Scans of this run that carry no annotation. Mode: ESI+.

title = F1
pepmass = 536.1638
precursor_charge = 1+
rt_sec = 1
peak_mz|int
147.0651|4
149.0444|51
167.0549|14
221.0837|11
223.0628|10
225.0423|4
239.0941|6
281.0502|63
299.0608|100
326.9644|5
341.0168|9
344.9753|20
355.0683|2
359.0273|15
415.0352|45
503.1066|3
//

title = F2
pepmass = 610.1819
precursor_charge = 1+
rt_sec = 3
peak_mz|int
149.0443|16
167.0549|4
221.0836|24
225.0421|2
239.0940|15
266.9978|4
281.0501|13
285.0086|25
299.0606|20
344.9751|5
355.0687|100
400.9834|10
415.0354|9
418.9937|7
489.0538|2
//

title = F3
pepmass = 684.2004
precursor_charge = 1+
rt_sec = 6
peak_mz|int
147.0641|2
149.0443|29
167.0551|8
221.0835|31
223.0630|6
225.0421|33
239.0940|20
266.9985|4
281.0502|11
285.0084|21
295.1010|2
299.0606|18
324.9851|2
341.0165|55
355.0686|64
359.0271|100
400.9833|11
415.0366|3
418.9925|6
429.0873|36
475.0027|7
489.0575|2
//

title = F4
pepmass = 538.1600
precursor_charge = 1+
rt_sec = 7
peak_mz|int
149.0444|96
150.0433|12
151.0410|24
167.0549|28
221.0836|11
223.0657|10
225.0439|7
239.0932|8
263.9000|9
281.0503|47
282.0509|25
283.0473|55
299.0608|75
300.0611|36
301.0578|100
304.9034|12
322.9140|22
328.9620|8
343.0139|9
344.9745|18
345.9749|9
346.9731|41
360.8373|15
361.0245|18
394.8445|7
417.0332|32
419.8512|53
478.8625|14
//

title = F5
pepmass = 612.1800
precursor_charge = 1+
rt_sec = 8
peak_mz|int
149.0444|23
150.0432|3
151.0410|4
167.0547|6
221.0838|26
222.0831|6
223.0801|10
239.0941|16
240.0950|5
241.0912|8
281.0499|11
282.0498|4
283.0481|8
285.0088|24
286.0091|9
287.0060|19
299.0607|17
300.0617|8
301.0579|15
346.9728|4
355.0690|55
356.0695|37
357.0666|100
400.9829|4
402.9815|13
415.0364|4
417.0330|13
420.9918|10
//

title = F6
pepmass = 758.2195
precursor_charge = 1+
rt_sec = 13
peak_mz|int
147.0659|4
149.0445|65
167.0551|18
207.0296|2
209.0112|2
221.0839|32
223.0617|5
225.0422|33
239.0941|20
281.0503|64
285.0088|14
295.0996|3
299.0609|100
326.9652|4
341.0168|43
344.9753|16
355.0688|44
359.0276|75
415.0355|50
418.9941|3
429.0882|16
460.9461|2
475.0002|5
503.1096|4
668.0506|2
//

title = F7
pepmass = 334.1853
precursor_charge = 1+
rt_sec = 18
peak_mz|int
97.0924|28
99.0878|18
101.0888|30
113.0516|28
115.1384|15
129.1132|8
137.1468|9
139.1026|13
141.1729|14
149.1418|10
157.1075|10
167.1381|20
171.2153|46
187.2218|10
203.0497|8
209.1563|9
217.2213|7
241.2382|8
257.2131|10
271.2290|19
274.1257|8
275.2625|7
289.2931|27
293.1166|6
298.3227|6
299.1987|11
316.2113|32
317.2616|100
//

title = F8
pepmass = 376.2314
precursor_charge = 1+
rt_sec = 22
peak_mz|int
156.1840|8
173.1083|6
179.1836|8
195.1606|9
207.2082|11
217.0927|7
247.2363|17
249.2336|9
259.2131|8
261.1266|15
277.2350|8
285.2742|7
289.1603|11
293.1263|7
295.1329|7
298.2646|6
314.1950|14
315.1005|10
316.1661|6
317.0634|15
319.1961|21
331.3479|11
332.3327|10
335.1188|6
341.4116|11
342.3119|18
359.2183|100
360.1297|21
//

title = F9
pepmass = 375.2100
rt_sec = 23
peak_mz|int
122.9834|12
136.8702|14
141.0363|10
193.1988|9
220.1267|10
227.2291|15
230.2121|10
240.2121|17
243.2233|8
257.0858|14
262.9083|8
271.0953|8
284.2938|9
288.3574|8
293.2562|15
298.2486|21
301.0942|11
312.2070|11
315.2132|28
316.0895|14
317.1885|12
329.6602|42
339.3780|14
340.3337|9
347.4292|20
357.2501|100
358.1133|89
359.0695|19
//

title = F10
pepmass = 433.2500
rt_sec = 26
peak_mz|int
99.0445|5
127.0962|5
209.0135|10
210.9462|16
275.1703|4
289.1638|5
301.1125|6
303.1017|4
319.0745|15
320.9323|100
321.9467|13
322.9339|84
323.9830|4
334.9984|4
343.0132|6
345.0320|5
352.1926|6
356.2940|4
361.2144|4
373.1739|8
375.0806|3
388.3751|3
389.2608|6
391.7468|3
395.9043|3
397.1787|5
415.2142|48
416.2664|30
//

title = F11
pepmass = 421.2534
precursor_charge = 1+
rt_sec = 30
peak_mz|int
99.0537|6
155.0433|15
157.0400|12
163.1380|6
228.2838|6
235.1225|9
247.1117|5
251.2661|6
275.1967|5
289.3361|6
309.2736|5
311.3027|5
321.1623|6
323.2585|13
333.2465|15
359.2651|12
361.1171|13
363.1961|9
374.9311|7
376.4336|20
377.1742|19
377.9106|10
385.1018|12
389.3823|6
395.9131|7
403.2905|100
404.2048|20
412.3684|7
//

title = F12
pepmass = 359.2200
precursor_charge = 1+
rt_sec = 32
peak_mz|int
97.0214|9
137.0713|14
171.1295|8
211.0516|9
213.1021|13
215.1401|8
225.0963|9
226.9470|21
229.1815|11
242.9446|8
245.1711|8
247.2068|6
267.0629|6
270.0139|6
271.1591|16
275.1815|8
285.0570|16
299.0231|12
301.2339|9
313.1771|24
314.2131|9
315.2362|9
316.0128|7
317.7844|9
318.9639|13
324.1954|8
341.1729|100
342.1452|47
//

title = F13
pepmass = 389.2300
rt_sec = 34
peak_mz|int
149.1762|13
154.9789|8
172.0363|9
196.9975|9
227.1377|8
228.1682|9
239.0509|9
245.0346|9
275.1441|8
277.1260|12
279.2212|23
299.1776|10
312.1619|13
325.6645|10
329.0723|15
332.3897|10
343.3544|16
344.3263|26
345.1042|14
346.2101|8
348.0730|9
353.1928|27
354.2508|13
366.7997|13
371.2423|59
372.1893|100
378.1822|8
380.7180|12
//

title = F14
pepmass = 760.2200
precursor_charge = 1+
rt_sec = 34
peak_mz|int
149.0444|100
151.0410|14
167.0550|33
221.0835|43
225.0417|44
226.0414|10
227.0379|10
239.0940|20
281.0503|53
282.0510|21
283.0468|24
285.0087|14
286.0087|11
299.0605|90
300.0600|34
301.0579|43
341.0164|25
342.0166|12
343.0149|18
344.9744|23
345.9762|10
346.9727|18
355.0695|12
359.0276|47
360.0270|23
361.0252|29
415.0349|13
417.0352|17
//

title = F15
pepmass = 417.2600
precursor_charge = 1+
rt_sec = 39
peak_mz|int
195.1017|5
200.0906|5
211.0333|5
225.1551|6
282.2150|9
285.8321|10
290.3520|9
297.1460|9
316.1809|5
318.6568|15
327.1093|8
329.2204|32
343.3079|11
354.9397|19
356.9945|45
357.9167|14
359.0667|14
361.2629|5
373.1907|10
374.9902|5
376.0605|6
380.8875|11
381.6797|14
383.2770|8
399.2265|100
400.2698|39
401.1182|11
408.3294|13
//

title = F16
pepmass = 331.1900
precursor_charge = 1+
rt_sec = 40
peak_mz|int
111.0653|9
169.1868|8
177.1458|20
183.1582|6
185.1870|7
187.1605|10
195.1645|7
203.1790|8
211.1461|13
215.2251|7
226.0630|8
233.2666|8
245.1808|4
252.2543|7
253.0988|89
254.0676|16
255.0634|49
268.2023|5
268.9776|13
271.1964|40
273.1995|22
285.1990|11
287.0487|21
289.2937|7
295.3506|10
303.3011|7
313.1278|100
314.2268|36
//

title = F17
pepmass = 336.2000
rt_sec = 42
peak_mz|int
94.9617|10
97.0923|10
101.0909|22
113.0360|8
119.0576|9
141.0554|13
157.0363|10
170.0332|13
173.1074|11
206.1352|23
217.1170|6
226.2203|7
236.2491|8
241.1956|6
242.1389|9
243.1836|13
261.0648|13
261.8384|6
279.1776|12
291.1879|11
292.1122|10
292.8893|6
294.1005|7
295.1659|13
300.3620|16
301.2229|54
318.2852|84
319.1303|100
//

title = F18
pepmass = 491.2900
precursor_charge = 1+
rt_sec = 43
peak_mz|int
123.1360|12
291.2760|11
301.2139|15
307.0671|10
330.3211|8
361.2677|10
371.0901|10
375.8795|15
399.7020|16
402.3164|8
403.2067|19
414.2125|9
428.3457|14
429.1804|10
431.1313|26
431.9088|11
433.2928|21
435.2855|14
438.2710|10
445.3339|11
447.2327|16
455.1092|23
459.4234|8
461.9742|16
463.2904|10
473.1884|100
474.2517|50
482.2222|9
//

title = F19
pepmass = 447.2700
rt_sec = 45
peak_mz|int
85.0592|3
99.1389|3
141.1526|8
149.0940|2
289.1682|10
294.0035|3
307.2169|4
342.0591|2
343.1317|4
355.1803|3
357.1341|3
387.1973|4
388.3190|3
403.1285|5
412.2926|2
429.3041|21
430.2588|13
431.1411|100
447.2671|7
//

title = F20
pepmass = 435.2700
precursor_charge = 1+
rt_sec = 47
peak_mz|int
98.9839|100
100.1134|3
104.8795|4
106.8994|4
122.0325|3
125.1223|3
208.9521|7
210.9492|18
228.0112|3
265.1276|3
294.7377|3
324.3946|3
324.9165|3
335.6692|3
371.4330|3
395.2004|3
//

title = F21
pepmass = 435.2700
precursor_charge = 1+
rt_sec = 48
peak_mz|int
228.1994|5
261.0437|6
294.9786|10
302.9879|9
305.2319|6
317.0259|12
320.9669|41
322.8573|100
323.7618|8
325.0066|32
331.2161|4
333.3791|11
335.0992|7
345.2259|8
360.2394|5
361.2202|5
373.0814|8
375.0566|15
377.3076|8
389.3455|10
390.7296|9
395.0026|6
399.2211|23
400.2964|9
412.8134|9
417.2699|88
418.3916|11
420.5055|5
//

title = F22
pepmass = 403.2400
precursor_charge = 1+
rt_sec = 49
peak_mz|int
138.0506|7
141.0614|8
178.9779|10
197.2506|32
211.2421|16
238.9326|16
255.1029|30
269.1076|13
271.1997|17
317.3158|12
326.3032|17
329.3822|18
330.9107|13
340.0274|17
340.9236|14
343.2071|36
344.0644|23
346.1279|21
347.3956|8
358.2052|11
359.0754|39
360.9717|8
361.8064|13
366.6841|18
368.3290|15
385.3557|100
386.1435|33
394.2919|11
//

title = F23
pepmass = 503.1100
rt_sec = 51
peak_mz|int
221.0990|11
225.2202|4
281.0818|100
295.2876|5
299.1423|11
341.0460|29
357.1399|6
359.0616|5
373.2319|5
397.1598|6
405.1215|4
413.1220|7
415.0672|46
425.1862|8
429.2572|7
440.3632|5
443.0911|19
445.4924|10
447.0730|5
457.3702|5
458.3921|6
459.4689|8
467.3212|5
471.4126|4
484.1543|7
485.2392|36
486.2775|15
493.7976|5
//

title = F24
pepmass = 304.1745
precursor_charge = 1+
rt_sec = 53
peak_mz|int
127.1699|4
137.0706|8
143.1255|2
153.1722|3
169.2065|4
183.0787|3
186.0150|6
198.1005|2
207.1997|5
211.0894|7
216.1616|5
216.9370|2
219.1781|4
241.2261|18
244.1089|14
251.8683|4
258.2680|5
260.2841|3
262.2097|12
262.9288|4
269.1848|9
276.3120|4
286.2915|33
287.1877|100
//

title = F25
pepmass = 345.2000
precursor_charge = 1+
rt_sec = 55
peak_mz|int
113.0775|6
138.0832|6
155.0774|8
161.1740|6
172.0073|9
183.0808|7
193.0952|13
201.1617|20
202.9463|6
247.1164|8
251.3162|8
255.1916|16
267.2211|6
270.2113|10
271.1819|23
277.2793|6
283.0390|10
285.1520|17
287.1145|12
287.9816|11
289.0623|6
301.9133|13
304.1056|11
304.9563|7
309.1800|11
313.1918|9
327.1755|100
328.2434|63
//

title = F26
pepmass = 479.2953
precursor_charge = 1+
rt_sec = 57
peak_mz|int
121.0744|7
123.1492|8
179.1706|5
193.8623|6
235.1412|7
265.2900|6
291.2566|8
293.2789|8
318.0710|8
333.2535|9
351.2333|7
377.4186|5
379.3239|8
391.0779|13
392.0239|7
404.0563|9
415.7195|6
418.9850|47
420.0575|12
421.1549|15
421.8366|6
435.1294|18
443.3265|24
447.4197|7
451.5280|6
461.4236|100
462.3798|25
463.2658|6
//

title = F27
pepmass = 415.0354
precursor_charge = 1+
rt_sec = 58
peak_mz|int
127.0268|10
133.0269|12
189.0473|10
207.0572|9
211.0319|8
225.1873|10
255.1521|11
273.2397|7
276.3412|9
283.1098|12
285.1960|10
288.2629|9
295.1399|8
311.1066|10
319.3059|12
327.0479|26
328.1965|15
340.3887|14
341.2794|10
354.7602|32
355.8180|9
369.3418|13
371.1704|16
379.9677|19
385.1357|8
396.6808|65
397.3604|100
398.2831|22
//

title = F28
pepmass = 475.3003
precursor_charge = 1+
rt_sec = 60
peak_mz|int
149.0535|9
227.1815|7
247.2380|8
253.1348|11
303.3539|7
336.2751|8
345.1696|11
359.2383|7
363.3420|12
373.2716|7
377.1999|18
387.2199|8
398.9570|23
401.2482|12
412.3765|11
415.1349|19
415.9841|9
417.3122|8
421.3916|7
429.3452|15
431.1371|16
434.9758|12
439.4322|16
445.3338|14
457.3132|100
458.2619|35
460.9221|8
466.6930|18
//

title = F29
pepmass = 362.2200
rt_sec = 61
peak_mz|int
95.0501|4
97.0769|4
99.0754|3
100.8933|3
157.0862|5
195.1762|4
211.1861|4
221.0312|3
232.2473|14
248.1453|5
249.1941|3
258.2348|3
285.2159|12
299.2411|15
302.2180|9
304.1605|6
305.3057|6
308.9600|5
316.2114|8
317.3016|20
318.1750|8
318.9935|6
326.3250|4
327.1797|11
334.9848|6
344.3686|45
345.2334|100
346.1203|6
//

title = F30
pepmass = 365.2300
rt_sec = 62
peak_mz|int
95.1301|5
123.0743|4
163.8655|5
164.9419|4
181.1822|7
185.1282|4
208.0933|5
211.1465|4
241.2660|5
249.2003|8
253.1844|6
277.3327|7
278.1915|5
289.3279|8
291.1891|10
301.2228|5
302.1843|9
305.1975|17
306.2378|12
307.2751|6
311.3773|5
319.3102|11
321.1242|9
323.9604|4
329.3833|10
333.3019|5
347.2637|100
348.2655|7
//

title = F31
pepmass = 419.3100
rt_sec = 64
peak_mz|int
127.1082|49
149.0518|22
151.0648|14
167.1943|10
177.1531|7
211.0172|10
213.0000|8
225.2033|9
265.1378|7
275.1044|78
291.1174|11
293.1942|53
300.0822|7
309.1195|8
313.0522|9
319.1104|8
321.0076|8
340.2896|7
342.3465|7
345.2687|15
359.0850|41
361.1593|20
363.1160|17
373.3301|9
383.1170|13
390.8083|7
401.2159|100
402.1227|60
//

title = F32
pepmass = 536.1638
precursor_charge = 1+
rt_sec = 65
peak_mz|int
147.0651|3
149.0444|53
167.0548|14
221.0835|10
223.0627|11
225.0419|4
239.0940|7
281.0501|62
299.0606|100
326.9640|5
341.0164|9
344.9751|21
355.0690|3
359.0272|17
415.0349|46
503.1049|3
//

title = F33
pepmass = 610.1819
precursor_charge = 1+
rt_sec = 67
peak_mz|int
149.0444|16
167.0550|5
221.0836|25
225.0420|2
239.0941|14
266.9978|3
281.0502|12
285.0086|27
299.0607|21
344.9758|5
355.0688|100
400.9833|10
415.0350|10
418.9941|7
489.0541|2
//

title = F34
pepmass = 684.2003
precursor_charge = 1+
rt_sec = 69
peak_mz|int
149.0442|28
167.0544|8
221.0833|30
223.0629|6
225.0420|30
239.0937|18
266.9963|2
281.0502|10
285.0083|20
295.1031|3
299.0604|15
341.0162|53
355.0684|60
359.0269|100
400.9828|10
415.0343|3
418.9930|7
429.0870|33
475.0016|7
489.0524|3
//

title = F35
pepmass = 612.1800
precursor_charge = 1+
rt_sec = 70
peak_mz|int
149.0444|72
150.0433|10
151.0412|15
167.0549|20
221.0836|61
222.0838|16
223.0802|28
239.0939|38
241.0905|15
266.9982|15
268.9958|9
281.0501|28
282.0511|12
283.0472|24
285.0086|96
286.0087|37
287.0055|72
299.0606|44
300.0612|17
301.0578|35
346.9722|20
355.0687|61
356.0693|38
357.0663|100
400.9829|12
401.9835|13
402.9813|38
420.9914|24
//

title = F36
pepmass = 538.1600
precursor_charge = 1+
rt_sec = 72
peak_mz|int
149.0444|84
150.0430|12
151.0410|24
167.0548|23
169.0517|5
221.0834|13
223.0643|13
225.0568|7
239.0938|6
241.0918|5
281.0499|52
282.0505|22
283.0472|63
299.0604|81
300.0612|39
301.0578|100
328.9607|6
343.0143|10
344.9749|12
345.9746|7
346.9726|25
359.0252|9
360.0263|6
361.0248|20
415.0352|11
416.0346|14
417.0330|80
505.1030|7
//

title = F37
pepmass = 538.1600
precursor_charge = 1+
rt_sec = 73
peak_mz|int
281.0384|9
282.0241|3
283.0321|12
505.0852|39
521.1398|100
//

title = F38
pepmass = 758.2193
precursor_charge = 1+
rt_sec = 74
peak_mz|int
147.0656|4
149.0444|60
167.0547|15
221.0835|39
223.0626|4
225.0420|27
239.0940|22
266.9969|2
281.0500|53
283.0350|2
285.0082|14
295.1008|3
299.0606|100
326.9624|5
341.0164|33
344.9750|15
355.0686|41
359.0271|71
400.9799|3
415.0353|50
429.0881|17
460.9449|2
475.0062|6
503.1055|3
//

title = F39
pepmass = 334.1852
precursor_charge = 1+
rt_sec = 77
peak_mz|int
97.1008|29
101.0398|29
109.1054|25
111.0350|18
112.9804|30
115.1248|25
123.0927|19
131.0348|10
139.0503|7
141.1083|8
149.0428|19
155.1503|12
156.9760|11
167.0421|10
169.1496|19
171.0685|27
172.8095|8
204.1805|8
257.2154|11
267.1435|12
274.1559|13
278.0936|8
289.1599|11
290.0740|9
299.2480|22
306.1426|10
316.3453|51
317.1539|100
//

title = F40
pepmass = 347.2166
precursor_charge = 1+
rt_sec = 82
peak_mz|int
97.1216|10
99.1117|3
109.1192|5
110.9687|4
115.0212|3
123.1278|8
136.0355|6
140.9727|4
160.0205|3
165.1070|5
169.1200|5
183.1757|8
193.1230|6
204.1746|3
235.2213|4
236.2181|3
241.7537|5
263.1887|4
271.0206|5
285.1146|6
286.1439|4
288.2196|5
303.2062|3
304.0669|6
313.2353|49
320.2387|5
330.1579|44
331.1382|100
//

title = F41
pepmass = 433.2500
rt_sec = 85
peak_mz|int
98.9839|100
208.9523|21
210.9494|28
320.9193|3
//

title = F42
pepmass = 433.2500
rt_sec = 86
peak_mz|int
99.0468|3
141.1674|5
208.9605|13
211.0341|4
212.9433|4
267.2794|3
275.2187|10
289.0891|3
307.2021|4
319.0041|9
320.2325|6
320.9488|100
321.9448|6
322.9165|67
323.9652|9
342.9999|6
345.0826|5
346.0002|3
359.2164|6
361.2825|3
372.9271|9
375.1849|4
387.1544|3
397.1111|5
398.2098|3
415.2998|27
416.2124|28
416.9836|4
//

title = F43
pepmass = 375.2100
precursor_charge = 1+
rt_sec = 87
peak_mz|int
107.1227|5
109.0906|9
128.1436|5
129.0911|4
171.1670|5
181.1820|4
212.2182|7
251.1864|10
262.9552|15
265.0727|5
269.1510|5
293.2166|5
298.2036|8
299.3376|5
301.2868|6
303.0945|7
312.1844|8
315.1073|24
317.2991|8
329.0742|6
330.2324|6
331.1115|28
333.3927|14
339.2049|16
340.3167|16
357.2820|100
358.2746|35
366.3481|5
//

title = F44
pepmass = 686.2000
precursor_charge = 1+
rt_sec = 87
peak_mz|int
149.0442|44
167.0544|18
221.0835|44
222.0847|12
223.0789|19
225.0424|40
226.0430|8
227.0384|13
239.0936|24
281.0481|11
285.0087|25
287.0053|12
299.0603|15
301.0580|13
341.0162|50
342.0165|28
343.0142|52
355.0686|43
356.0695|34
357.0664|56
359.0276|85
360.0273|47
361.0242|100
402.9791|13
429.0865|19
430.0870|15
431.0860|40
476.9983|10
//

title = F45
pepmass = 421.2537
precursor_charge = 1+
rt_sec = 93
peak_mz|int
155.0280|3
157.0961|5
169.0898|4
194.9807|5
225.2753|5
231.1740|4
249.1102|6
251.0476|5
261.1512|3
283.1714|3
291.1461|7
295.2213|5
301.2955|5
307.2279|4
315.2372|5
323.0487|10
344.9605|9
347.2010|9
354.2882|5
358.1950|6
361.1099|15
362.1631|4
363.0665|10
377.1221|4
380.3387|4
385.3311|13
403.3460|100
404.3213|17
//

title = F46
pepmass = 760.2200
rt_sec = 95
peak_mz|int
149.0444|67
150.0430|12
151.0405|15
167.0543|21
221.0834|29
225.0423|30
239.0948|30
281.0502|72
282.0512|21
283.0472|34
299.0608|100
300.0616|36
301.0587|48
341.0151|28
343.0143|27
355.0686|42
356.0685|20
357.0662|35
359.0268|49
360.0273|21
361.0254|39
415.0350|35
416.0361|27
417.0329|56
429.0874|23
430.0867|14
431.0835|23
505.1027|14
//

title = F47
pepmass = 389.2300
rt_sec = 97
peak_mz|int
115.0222|5
121.1315|4
167.0538|5
193.0901|5
256.2878|4
269.1959|5
279.2858|9
295.1073|8
299.1029|20
306.2859|4
307.2737|5
315.2362|10
317.8646|4
326.3107|15
329.0745|25
330.0297|6
331.1939|11
339.2521|6
344.8335|29
346.2821|8
348.0155|5
348.9379|5
353.1627|7
354.2867|11
361.2438|6
370.1991|6
371.2067|100
372.2589|67
//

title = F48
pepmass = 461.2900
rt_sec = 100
peak_mz|int
183.0234|9
195.0366|8
211.1451|15
255.1661|9
261.0556|11
269.1862|10
270.9812|16
298.1317|8
303.1079|8
307.1937|10
321.3398|14
344.1834|8
351.2169|10
353.1832|12
363.3279|13
371.1422|12
387.3246|9
390.2310|13
401.1906|41
403.2284|35
411.7097|9
415.3448|17
417.0156|20
418.1032|15
425.2655|13
443.1219|100
444.1973|85
452.0223|11
//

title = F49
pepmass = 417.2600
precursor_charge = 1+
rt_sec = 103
peak_mz|int
227.1176|4
251.1870|6
262.0885|5
267.1943|5
269.0052|4
283.1467|5
287.2793|5
295.2874|6
297.2738|10
300.0945|4
317.1707|7
329.0613|12
354.4263|7
357.0134|22
358.0092|6
359.0674|13
361.1698|4
364.3507|5
369.3027|8
372.9962|9
374.2010|7
375.3364|7
382.3203|6
386.3419|8
399.2307|100
400.1391|26
401.0065|9
408.8526|6
//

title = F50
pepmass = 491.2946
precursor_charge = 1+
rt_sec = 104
peak_mz|int
119.0853|9
247.2128|7
329.1949|6
340.9493|7
361.3736|8
363.1217|9
368.3458|8
373.0625|11
384.1233|7
387.1949|7
401.1355|7
402.9877|8
415.2235|11
418.9063|7
428.2203|8
429.3499|7
431.1428|23
433.0316|18
444.4625|7
445.4630|10
446.3929|11
447.5439|16
448.2810|9
456.2765|30
461.2295|9
473.2361|100
474.2233|28
476.1230|6
//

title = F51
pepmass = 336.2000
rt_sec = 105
peak_mz|int
93.0856|8
95.1123|6
97.0441|10
99.1203|9
115.1411|12
123.1522|28
152.1573|7
154.9869|7
163.1620|5
173.0586|6
178.1648|5
189.0190|5
201.0557|5
203.2454|5
206.1624|8
207.1799|6
234.1134|9
245.0858|14
264.7879|6
272.2875|6
274.1716|10
277.0045|5
283.1543|5
292.1078|12
300.3531|8
301.2152|23
318.3072|97
319.2128|100
//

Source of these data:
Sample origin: Homo sapiens
Mass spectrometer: LTQ Orbitrap Velos
Study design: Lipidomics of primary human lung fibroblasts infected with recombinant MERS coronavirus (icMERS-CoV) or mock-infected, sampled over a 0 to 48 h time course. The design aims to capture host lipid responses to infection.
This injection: material: primary lung fibroblasts; treatment: mock infection (control); method: lipidomics LC-MS/MS, HSST3 column, positive mode; time: 0 h
Data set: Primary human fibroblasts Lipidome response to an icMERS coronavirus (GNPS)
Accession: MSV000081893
